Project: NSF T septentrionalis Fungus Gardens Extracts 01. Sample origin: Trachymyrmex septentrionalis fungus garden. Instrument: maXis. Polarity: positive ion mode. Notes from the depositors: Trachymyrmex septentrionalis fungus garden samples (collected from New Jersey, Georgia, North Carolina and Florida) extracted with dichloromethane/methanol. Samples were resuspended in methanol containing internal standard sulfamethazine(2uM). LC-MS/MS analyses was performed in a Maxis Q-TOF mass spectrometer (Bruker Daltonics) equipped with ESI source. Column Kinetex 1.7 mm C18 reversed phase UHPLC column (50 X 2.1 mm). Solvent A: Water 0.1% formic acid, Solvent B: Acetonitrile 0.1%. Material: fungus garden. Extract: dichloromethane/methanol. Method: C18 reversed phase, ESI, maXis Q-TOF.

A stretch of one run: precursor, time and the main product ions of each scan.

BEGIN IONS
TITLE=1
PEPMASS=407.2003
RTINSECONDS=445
191.1435 100
192.1480 22
225.0916 56
239.1455 93
245.1586 19
251.1023 28
303.1376 53
304.1409 28
329.1546 36
407.1960 20
END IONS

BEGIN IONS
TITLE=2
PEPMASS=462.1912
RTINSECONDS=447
172.1211 14
177.0824 14
185.0476 16
226.1396 17
227.1082 18
275.1362 14
296.1591 15
363.2712 28
418.2074 86
462.1924 100
END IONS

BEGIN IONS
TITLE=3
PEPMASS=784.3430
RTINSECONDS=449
241.1067 100
259.1167 42
277.1234 14
327.1409 52
345.1547 51
363.1647 11
413.1793 21
431.1913 32
517.2271 14
603.2617 11
END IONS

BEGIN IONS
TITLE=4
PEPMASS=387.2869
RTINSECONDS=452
175.0253 20
181.1186 13
226.9430 16
261.2201 20
304.2548 16
326.2217 12
360.1909 12
369.2795 31
385.2884 20
387.2865 100
END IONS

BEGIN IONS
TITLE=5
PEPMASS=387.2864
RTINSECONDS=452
181.1064 20
216.9931 12
231.1747 11
261.1389 11
308.2339 14
324.3188 12
341.1814 14
369.2774 59
370.2824 17
387.2882 100
END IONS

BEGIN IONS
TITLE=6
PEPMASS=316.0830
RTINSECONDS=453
166.9840 14
192.1155 12
233.0224 30
235.0117 18
260.0187 100
261.0212 31
262.0142 12
273.2304 8
314.1652 9
316.0799 42
END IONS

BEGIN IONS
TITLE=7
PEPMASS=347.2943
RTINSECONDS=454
179.9930 100
180.0210 12
203.1795 15
213.1690 11
216.0945 13
224.1043 14
241.1544 11
291.2050 13
309.1795 11
317.1979 13
END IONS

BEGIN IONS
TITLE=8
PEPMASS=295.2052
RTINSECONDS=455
179.0844 32
195.0788 33
217.0721 29
239.1487 100
240.1467 39
245.1064 23
256.9981 31
279.1719 88
280.1603 22
286.0505 23
END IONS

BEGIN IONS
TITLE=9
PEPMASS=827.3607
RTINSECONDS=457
241.1075 100
242.1102 11
259.1171 59
327.1432 64
328.1449 13
345.1537 62
413.1854 22
431.1917 37
499.2116 12
517.2227 25
END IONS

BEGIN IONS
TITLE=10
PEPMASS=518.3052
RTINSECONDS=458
188.1434 49
189.1450 13
228.1006 14
254.1282 13
287.1435 17
310.1812 70
311.1888 20
391.2050 15
414.2446 100
415.2589 20
END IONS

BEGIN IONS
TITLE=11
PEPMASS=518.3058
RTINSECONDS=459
188.1425 68
228.1002 46
310.1855 53
313.1594 15
336.1944 22
345.1561 13
364.1138 15
377.1996 19
391.2004 22
414.2408 100
END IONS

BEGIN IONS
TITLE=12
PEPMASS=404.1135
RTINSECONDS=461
177.0315 23
178.0344 19
236.0521 17
237.1253 38
275.2378 100
276.2402 45
300.0525 22
347.1855 24
354.1240 18
370.1259 24
END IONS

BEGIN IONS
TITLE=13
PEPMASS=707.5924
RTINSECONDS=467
263.2321 28
263.2584 19
377.3149 90
378.3002 84
380.3064 19
395.3251 100
563.5043 59
564.5023 45
705.3851 93
707.6002 63
END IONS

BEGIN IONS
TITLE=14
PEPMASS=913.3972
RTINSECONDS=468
241.1078 100
259.1168 59
327.1427 77
345.1538 74
363.1650 18
413.1800 36
431.1901 55
499.2140 21
517.2289 17
585.2504 20
END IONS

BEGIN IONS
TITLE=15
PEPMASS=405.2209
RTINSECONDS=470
167.9939 7
207.0791 5
220.0992 4
221.0944 4
227.0167 4
249.1276 83
250.1299 21
257.1383 4
327.1754 100
402.3341 4
END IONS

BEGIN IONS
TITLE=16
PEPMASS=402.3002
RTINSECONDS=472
166.9845 12
167.9977 16
177.1275 14
218.0907 13
221.0928 13
222.1094 15
249.1269 81
327.1737 100
333.0492 13
400.3015 15
END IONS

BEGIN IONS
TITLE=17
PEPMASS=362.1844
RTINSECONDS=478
207.0758 23
207.0974 29
257.2251 29
268.2982 38
285.1033 54
298.1541 40
303.1200 27
304.1092 24
360.3503 26
362.1848 100
END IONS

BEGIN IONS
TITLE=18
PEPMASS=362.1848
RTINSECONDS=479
185.0059 38
193.1011 35
207.0795 57
225.1459 27
240.0508 25
303.1141 33
307.1263 26
340.3173 31
360.3581 100
362.1877 75
END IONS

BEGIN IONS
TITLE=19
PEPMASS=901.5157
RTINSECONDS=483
211.1326 37
229.1430 20
255.1606 51
339.1828 20
401.2152 100
402.2202 25
445.2422 33
483.2992 22
573.2910 20
901.5174 33
END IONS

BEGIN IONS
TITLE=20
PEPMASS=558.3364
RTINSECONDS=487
239.1422 100
240.1475 22
265.1561 10
307.2622 25
343.2062 75
344.2139 13
524.2433 10
555.3948 22
556.4220 10
556.4934 10
END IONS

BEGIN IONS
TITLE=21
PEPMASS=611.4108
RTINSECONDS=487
203.1788 3
283.2628 15
309.2683 3
379.2596 3
421.2403 3
513.3700 20
514.3713 8
609.3398 3
609.4234 4
611.4128 100
END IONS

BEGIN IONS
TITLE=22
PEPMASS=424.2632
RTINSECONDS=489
193.0821 4
223.1135 19
225.1260 10
226.1296 4
251.1437 100
252.1475 26
301.1585 8
302.1614 6
329.1913 29
330.1944 9
END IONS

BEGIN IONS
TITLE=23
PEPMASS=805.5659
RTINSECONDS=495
382.3100 100
383.3139 29
384.3146 5
424.2632 3
425.2866 21
426.2881 5
END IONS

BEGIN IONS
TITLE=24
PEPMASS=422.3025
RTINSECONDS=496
171.1401 18
172.1403 6
172.2026 3
222.1800 3
223.1093 10
251.1423 10
272.1449 5
404.2910 35
405.2917 11
422.3029 100
END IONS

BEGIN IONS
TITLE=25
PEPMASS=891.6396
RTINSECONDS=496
191.1432 11
192.1465 3
239.1423 2
283.2650 12
284.2640 3
343.2047 12
382.3109 100
383.3119 27
384.3204 4
510.3370 4
END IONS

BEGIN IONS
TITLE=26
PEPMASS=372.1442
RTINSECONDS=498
181.0980 4
191.1445 7
260.0206 33
261.0171 5
262.0128 4
262.1375 3
316.0827 100
317.0822 20
318.0785 15
372.1485 59
END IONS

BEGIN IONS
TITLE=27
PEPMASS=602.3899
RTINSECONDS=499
211.1333 25
239.1441 58
404.1104 12
406.1910 14
413.2151 100
414.2184 31
431.2220 16
582.4480 12
585.3627 79
586.3655 36
END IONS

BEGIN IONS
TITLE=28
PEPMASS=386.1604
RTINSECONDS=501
167.9928 7
232.1679 5
236.9773 4
260.0211 76
261.0234 7
262.0151 8
300.0581 7
302.2367 5
384.3212 4
386.1596 100
END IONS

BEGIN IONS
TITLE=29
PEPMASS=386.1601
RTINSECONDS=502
169.9864 8
187.1544 10
211.0595 7
260.0180 58
261.0293 9
373.2199 7
384.1611 8
384.3302 8
384.3916 6
386.1618 100
END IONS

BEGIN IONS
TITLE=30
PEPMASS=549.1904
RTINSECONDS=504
167.9994 18
228.0691 100
229.0736 18
331.2177 34
353.2455 17
377.0468 77
395.0554 98
396.0665 27
446.2771 21
449.3445 17
END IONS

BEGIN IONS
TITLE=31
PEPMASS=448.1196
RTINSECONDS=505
199.9660 31
200.9703 3
201.9631 5
261.9203 6
263.9164 2
279.9319 100
280.9341 13
281.9267 12
END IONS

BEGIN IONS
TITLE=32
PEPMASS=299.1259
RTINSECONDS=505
185.1329 37
186.9999 82
187.0183 38
203.1287 37
219.2082 43
228.2346 100
242.1243 33
242.2437 97
243.1696 34
282.1826 31
END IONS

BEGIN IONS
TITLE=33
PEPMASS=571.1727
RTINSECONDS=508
234.1446 6
331.2149 21
331.3045 8
333.2484 6
377.0477 12
399.0240 25
400.0361 8
404.1866 34
569.5320 56
571.1741 100
END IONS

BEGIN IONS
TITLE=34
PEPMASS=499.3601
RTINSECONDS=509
187.1600 1
193.1598 1
247.2046 2
255.0913 1
271.1808 1
335.2123 2
343.2025 2
344.2199 2
480.4508 2
499.3588 100
END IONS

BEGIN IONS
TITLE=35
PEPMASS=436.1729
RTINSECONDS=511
207.1166 9
223.1104 8
254.0645 11
283.2654 7
301.1625 15
302.1633 13
332.1101 100
358.1248 87
359.1262 29
436.1725 62
END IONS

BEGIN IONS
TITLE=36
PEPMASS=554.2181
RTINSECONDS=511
223.0646 7
225.0435 10
239.1430 100
240.1456 14
285.0116 7
299.0629 8
316.0838 6
355.0685 8
498.1534 5
554.2182 10
END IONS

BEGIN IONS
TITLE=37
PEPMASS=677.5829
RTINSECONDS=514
309.2785 44
359.3065 42
377.3195 100
378.3000 90
395.3256 84
396.3263 34
398.3466 34
413.3397 31
674.5512 32
677.5742 56
END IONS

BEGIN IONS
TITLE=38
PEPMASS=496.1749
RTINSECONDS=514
181.1057 29
187.1382 20
193.1046 23
207.1236 21
217.1157 17
283.2654 15
284.0562 100
286.0641 17
431.1277 15
494.2852 16
END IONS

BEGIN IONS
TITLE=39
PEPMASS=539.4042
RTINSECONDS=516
237.1101 1
251.1405 1
282.1470 1
289.0415 1
519.3778 4
521.3926 32
522.3972 13
523.4004 2
537.5323 2
539.4058 100
END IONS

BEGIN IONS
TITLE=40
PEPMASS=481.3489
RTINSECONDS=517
191.1441 1
217.1512 1
249.1775 1
327.2685 1
367.2611 14
368.2691 4
369.2656 1
464.4236 2
479.2616 4
481.3475 100
END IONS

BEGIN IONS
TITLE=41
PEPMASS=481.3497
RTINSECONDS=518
187.1509 3
196.1321 2
201.1604 3
206.1683 2
294.1982 2
311.2896 2
367.2605 12
465.4330 2
479.2596 5
481.3495 100
END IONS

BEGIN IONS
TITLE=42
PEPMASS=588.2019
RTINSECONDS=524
221.0948 31
315.2275 23
325.1626 32
403.2055 86
404.2050 58
466.1299 77
467.1326 100
570.1893 34
571.1913 67
585.5521 33
END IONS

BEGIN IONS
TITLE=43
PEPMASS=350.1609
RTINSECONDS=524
167.9925 100
169.0091 14
169.9981 23
237.1224 15
238.1245 13
251.1328 16
264.2685 14
312.3321 14
336.2174 12
350.1564 17
END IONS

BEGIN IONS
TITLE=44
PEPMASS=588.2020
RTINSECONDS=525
207.9893 18
219.2141 17
242.1444 17
311.2961 20
319.1588 17
325.1602 28
403.2043 44
404.2069 46
466.1306 57
570.1913 100
END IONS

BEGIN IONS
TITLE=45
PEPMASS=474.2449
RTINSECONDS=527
173.1357 13
175.1069 8
191.1454 90
192.1468 9
268.0747 10
309.2789 9
324.1353 12
418.1836 100
419.1880 30
474.2471 90
END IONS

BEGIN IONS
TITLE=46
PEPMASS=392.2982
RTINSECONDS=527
183.1210 9
195.1218 100
196.1198 8
197.1142 10
249.1642 12
275.1794 12
293.1933 35
294.1932 21
313.1530 9
392.3026 9
END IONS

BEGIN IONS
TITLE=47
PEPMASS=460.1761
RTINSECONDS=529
209.1312 16
222.1027 7
237.1273 100
238.1280 13
293.1885 17
294.1929 9
356.1133 32
357.1199 8
404.1099 7
460.1758 9
END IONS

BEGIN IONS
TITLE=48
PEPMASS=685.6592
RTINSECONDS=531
199.9726 8
242.2458 15
300.2945 6
323.1620 8
324.3279 100
325.3307 29
362.3399 69
363.3432 18
375.2932 8
682.5874 11
END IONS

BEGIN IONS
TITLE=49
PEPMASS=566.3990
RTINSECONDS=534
191.1417 100
197.1203 8
239.1421 41
333.2003 9
351.2723 29
352.2690 11
399.2735 46
401.2368 8
429.2755 8
564.4187 12
END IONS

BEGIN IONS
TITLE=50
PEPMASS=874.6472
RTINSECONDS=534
229.0865 3
311.2934 100
312.2978 20
355.3164 4
467.1731 3
477.3435 4
533.2826 3
593.2974 3
871.6003 3
872.5496 4
END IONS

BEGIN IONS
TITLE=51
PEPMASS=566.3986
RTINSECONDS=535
191.1443 100
223.1089 12
239.1465 35
295.2087 14
296.2077 17
321.2163 12
399.2698 58
400.2732 37
548.4174 10
564.5205 12
END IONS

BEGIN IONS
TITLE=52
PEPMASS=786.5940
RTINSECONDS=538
184.0729 58
185.0814 4
311.2953 100
311.3578 4
312.3000 26
461.3649 4
603.5241 5
633.5552 4
783.4481 4
784.4589 4
END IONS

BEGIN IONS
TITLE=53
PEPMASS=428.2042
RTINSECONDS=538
165.0688 13
221.1336 54
268.0773 31
279.8936 14
314.1502 16
324.1410 100
325.1479 19
350.1525 23
362.3449 15
428.2056 45
END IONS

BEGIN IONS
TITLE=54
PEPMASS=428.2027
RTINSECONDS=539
178.0759 20
193.1021 24
221.1360 46
263.1931 19
268.0742 19
314.1501 67
315.1595 24
324.1437 100
362.3372 39
428.2001 27
END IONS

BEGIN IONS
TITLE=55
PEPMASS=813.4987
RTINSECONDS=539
184.0741 93
211.1387 26
229.1414 34
331.2257 19
375.2864 17
413.2172 17
641.3480 54
647.2280 18
659.3612 18
813.5008 100
END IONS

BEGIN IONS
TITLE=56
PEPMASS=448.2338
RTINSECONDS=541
167.9935 100
168.9952 7
169.9912 24
180.0898 5
197.1329 6
263.2420 7
384.1782 5
408.3279 20
427.3343 6
445.3250 6
END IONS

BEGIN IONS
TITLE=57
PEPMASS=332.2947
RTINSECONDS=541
203.9578 6
223.1104 7
225.0372 13
237.0844 8
252.1744 13
315.0984 8
317.3142 12
320.2207 10
330.1970 5
332.2926 100
END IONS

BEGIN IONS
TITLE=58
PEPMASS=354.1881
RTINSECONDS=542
215.1476 1
228.0478 28
229.0538 5
242.0627 1
268.0819 14
269.0865 4
282.0949 1
283.1013 2
285.1022 1
354.1877 100
END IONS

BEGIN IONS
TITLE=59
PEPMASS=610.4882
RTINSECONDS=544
191.1442 14
295.2059 18
311.2943 100
312.2987 26
343.2059 16
373.2152 3
547.2639 4
607.2993 7
608.2968 10
608.3905 3
END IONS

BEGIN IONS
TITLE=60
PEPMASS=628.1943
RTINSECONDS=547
223.0630 36
225.0447 27
267.0001 16
285.0105 47
290.1921 16
299.0617 63
355.0701 100
356.0724 34
357.0681 21
359.0273 38
END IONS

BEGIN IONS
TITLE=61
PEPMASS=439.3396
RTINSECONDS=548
173.0314 2
193.1054 3
256.2663 5
269.0848 3
303.1874 2
338.3479 9
339.3406 2
436.3951 2
437.3359 12
439.3360 100
END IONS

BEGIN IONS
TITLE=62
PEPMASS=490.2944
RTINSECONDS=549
268.1297 17
282.1489 67
283.1548 13
308.1319 8
320.1253 20
348.1962 10
350.2042 10
352.2343 9
408.2157 100
409.2168 29
END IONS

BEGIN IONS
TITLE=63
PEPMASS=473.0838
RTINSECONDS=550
167.9930 23
179.9919 17
207.9879 9
222.0048 5
257.2683 5
288.0860 5
306.0973 100
307.1011 12
308.0915 11
322.0742 6
END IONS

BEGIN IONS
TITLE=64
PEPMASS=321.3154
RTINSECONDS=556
222.1132 100
249.4695 51
END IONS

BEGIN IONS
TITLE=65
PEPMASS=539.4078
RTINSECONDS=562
254.1363 3
271.2276 12
282.2832 6
283.2772 3
325.2715 6
375.1404 3
521.3907 7
522.4653 3
537.3890 3
539.4058 100
END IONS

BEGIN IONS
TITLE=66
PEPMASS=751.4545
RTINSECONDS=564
364.3561 5
575.5009 9
576.5062 13
603.4348 5
691.4360 14
692.4390 10
693.4467 4
749.4432 17
749.4889 6
751.4547 100
END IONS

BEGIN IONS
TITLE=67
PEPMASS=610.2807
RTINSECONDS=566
189.1272 3
217.1595 8
281.1538 5
295.2058 100
296.2093 20
356.1136 12
443.2939 7
554.2170 4
555.2209 3
610.2804 17
END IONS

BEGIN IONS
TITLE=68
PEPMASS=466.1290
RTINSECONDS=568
258.0185 18
283.2981 20
285.1254 19
292.3097 14
352.3637 22
365.3570 15
463.3391 18
464.3518 100
464.4333 18
464.4496 20
END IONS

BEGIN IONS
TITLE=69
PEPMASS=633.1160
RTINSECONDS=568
270.0024 7
299.1450 5
300.1490 4
361.0634 5
362.0647 16
466.1299 100
467.1331 32
468.1349 8
495.4406 58
496.4420 5
END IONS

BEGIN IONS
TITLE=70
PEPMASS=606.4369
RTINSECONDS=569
217.1590 26
258.1484 41
276.1599 71
277.1629 17
295.2057 100
322.1643 61
337.1852 18
364.1730 20
434.2900 28
464.3112 35
END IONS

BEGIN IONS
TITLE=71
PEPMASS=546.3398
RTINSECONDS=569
191.1432 100
206.1021 89
207.1008 10
258.0932 8
259.0823 8
314.1536 12
371.2020 23
375.1727 8
544.4905 11
546.3429 15
END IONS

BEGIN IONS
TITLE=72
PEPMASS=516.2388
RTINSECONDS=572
237.1273 100
238.1292 12
279.1738 36
293.1909 52
294.1927 15
349.2542 23
356.1115 25
412.1759 22
513.4117 12
516.2375 17
END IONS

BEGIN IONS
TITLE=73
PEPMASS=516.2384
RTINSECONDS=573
237.1293 100
251.0435 23
279.1748 30
291.1747 24
293.1904 64
349.2471 29
350.2601 21
356.1165 30
412.1736 49
458.1613 23
END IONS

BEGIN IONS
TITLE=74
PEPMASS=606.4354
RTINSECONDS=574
276.1594 49
304.1576 27
322.1662 100
323.1681 20
388.2885 8
430.3158 7
434.2890 32
435.3005 10
546.4212 7
606.4373 21
END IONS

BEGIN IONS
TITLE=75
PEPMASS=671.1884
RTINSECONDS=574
191.1424 3
299.2554 3
314.0672 2
330.0989 5
356.1125 7
448.1391 4
504.2022 100
505.2040 29
506.2045 12
533.4587 2
END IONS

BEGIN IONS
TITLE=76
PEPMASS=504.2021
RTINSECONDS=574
175.1133 13
191.1439 31
239.1100 11
251.0467 100
252.0512 14
323.2005 14
337.2097 17
377.1844 16
390.2162 16
504.1998 26
END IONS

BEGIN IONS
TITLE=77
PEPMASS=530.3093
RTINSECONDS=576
247.2058 62
248.2102 14
271.2295 15
285.2482 8
324.1421 10
362.3413 25
448.4139 10
474.2466 67
475.2488 28
530.3099 100
END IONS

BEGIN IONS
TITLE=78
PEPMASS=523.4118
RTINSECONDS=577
190.1239 14
232.1326 15
250.1433 100
251.0450 34
251.1476 18
278.1350 21
296.1465 26
520.3994 30
521.3983 29
523.4145 87
END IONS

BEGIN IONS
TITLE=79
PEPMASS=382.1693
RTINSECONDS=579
165.9795 2
166.9874 5
199.9658 100
200.9689 14
201.9633 14
END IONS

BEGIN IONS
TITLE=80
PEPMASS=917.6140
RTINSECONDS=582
415.1752 89
416.1798 29
471.2370 92
472.2415 25
527.2984 100
528.3004 27
563.2244 25
581.2369 40
619.2888 26
675.3486 24
END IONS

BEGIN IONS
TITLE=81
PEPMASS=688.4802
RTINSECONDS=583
251.0910 21
308.1488 12
318.2225 9
319.2295 8
320.2229 11
576.3538 8
628.4554 26
629.4553 10
686.4622 12
688.4766 100
END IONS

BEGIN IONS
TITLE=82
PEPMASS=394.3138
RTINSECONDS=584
209.1912 12
219.2085 11
223.2045 13
226.2164 12
275.2734 31
293.2787 15
310.3051 24
311.3160 13
392.2937 10
392.3869 100
END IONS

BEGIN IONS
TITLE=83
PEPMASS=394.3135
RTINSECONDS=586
191.1829 3
199.9607 4
205.1971 4
233.2290 3
275.2710 5
293.2849 11
310.2149 3
310.3112 15
311.3166 7
392.3878 100
END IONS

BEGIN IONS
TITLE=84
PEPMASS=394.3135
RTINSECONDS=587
199.9656 9
217.1600 8
224.1983 7
226.1284 7
254.2457 5
268.3003 7
275.2729 14
310.3079 13
311.3153 9
392.3864 100
END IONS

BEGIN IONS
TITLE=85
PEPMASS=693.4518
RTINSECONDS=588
187.1481 49
201.0525 50
253.0829 46
265.0852 69
267.0998 64
279.1016 93
632.4484 66
677.4654 58
678.4767 100
690.4725 100
END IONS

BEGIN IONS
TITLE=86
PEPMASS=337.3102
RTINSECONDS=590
187.1293 3
204.1855 2
205.1589 3
224.1275 2
225.1292 3
237.0381 2
245.2269 5
256.2631 100
257.2644 17
END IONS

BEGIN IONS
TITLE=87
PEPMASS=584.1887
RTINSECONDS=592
184.0942 8
245.1095 24
282.1868 23
335.1238 22
417.2037 100
418.2035 20
419.2006 14
471.3239 10
566.4526 52
567.4597 28
END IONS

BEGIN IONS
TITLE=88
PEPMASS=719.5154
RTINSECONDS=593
327.0764 44
400.2675 28
453.2178 98
454.2201 33
549.4866 26
579.3618 60
593.3743 100
594.3690 47
717.4339 28
719.5089 99
END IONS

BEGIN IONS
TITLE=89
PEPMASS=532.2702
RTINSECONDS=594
224.2012 30
239.1443 45
316.0851 47
402.4002 20
448.4146 100
476.2070 32
512.4099 24
513.4124 18
530.4941 59
532.2673 65
END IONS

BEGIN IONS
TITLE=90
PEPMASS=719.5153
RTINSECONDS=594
327.0774 35
328.0779 27
453.2188 97
467.2400 28
577.5162 36
579.3622 48
580.3620 58
593.3766 100
594.3845 58
719.5118 96
END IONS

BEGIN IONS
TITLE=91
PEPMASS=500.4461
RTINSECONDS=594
248.1386 20
251.0468 43
256.2285 100
302.2688 16
348.2677 30
374.1997 22
378.1913 17
402.1904 19
498.3735 51
498.5007 14
END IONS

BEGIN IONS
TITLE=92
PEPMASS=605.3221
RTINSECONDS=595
170.9691 68
181.0459 100
194.9288 27
213.0202 70
302.1808 15
355.1157 24
405.2205 32
602.4443 36
603.4560 20
603.4896 19
END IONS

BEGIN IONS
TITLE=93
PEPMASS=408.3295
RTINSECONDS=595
167.9944 15
189.1336 13
221.2295 15
277.1379 11
295.1656 13
307.1082 11
354.3238 12
392.3408 15
406.2230 100
406.3404 14
END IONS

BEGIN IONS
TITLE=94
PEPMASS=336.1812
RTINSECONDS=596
167.9953 15
169.9942 5
186.1831 3
200.9702 3
224.1314 6
256.2632 100
257.2672 5
306.1987 3
334.2424 7
334.3117 4
END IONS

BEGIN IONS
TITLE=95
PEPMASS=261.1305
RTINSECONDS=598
184.0970 28
186.1187 16
202.0691 12
206.0817 10
236.0911 17
243.1716 5
259.2000 14
261.1325 100
END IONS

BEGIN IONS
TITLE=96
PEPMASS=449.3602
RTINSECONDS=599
173.0845 12
208.8864 12
225.0462 20
253.1286 14
368.3838 11
399.3907 11
432.2307 12
447.2859 11
447.3596 21
449.3618 100
END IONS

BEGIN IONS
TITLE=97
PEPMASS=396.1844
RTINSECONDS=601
165.9784 3
166.9846 6
199.9660 100
200.9672 7
201.9597 8
312.3363 2
394.3472 50
END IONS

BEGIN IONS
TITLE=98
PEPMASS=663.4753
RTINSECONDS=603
187.0791 45
219.1756 35
225.0918 100
227.1061 45
251.1092 91
351.2665 44
521.4553 74
522.4823 33
552.3546 83
553.3578 74
END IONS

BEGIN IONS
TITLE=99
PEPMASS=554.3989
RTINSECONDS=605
191.1437 25
192.1497 1
282.2782 2
285.2430 1
296.2935 2
299.2686 1
472.3226 5
473.3222 2
551.6317 2
554.3973 100
END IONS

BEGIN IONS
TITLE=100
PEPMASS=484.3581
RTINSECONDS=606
207.1177 12
218.1072 3
220.1117 100
221.1148 15
222.1177 5
229.2113 4
408.3196 3
464.3906 14
465.3904 5
484.3560 16
END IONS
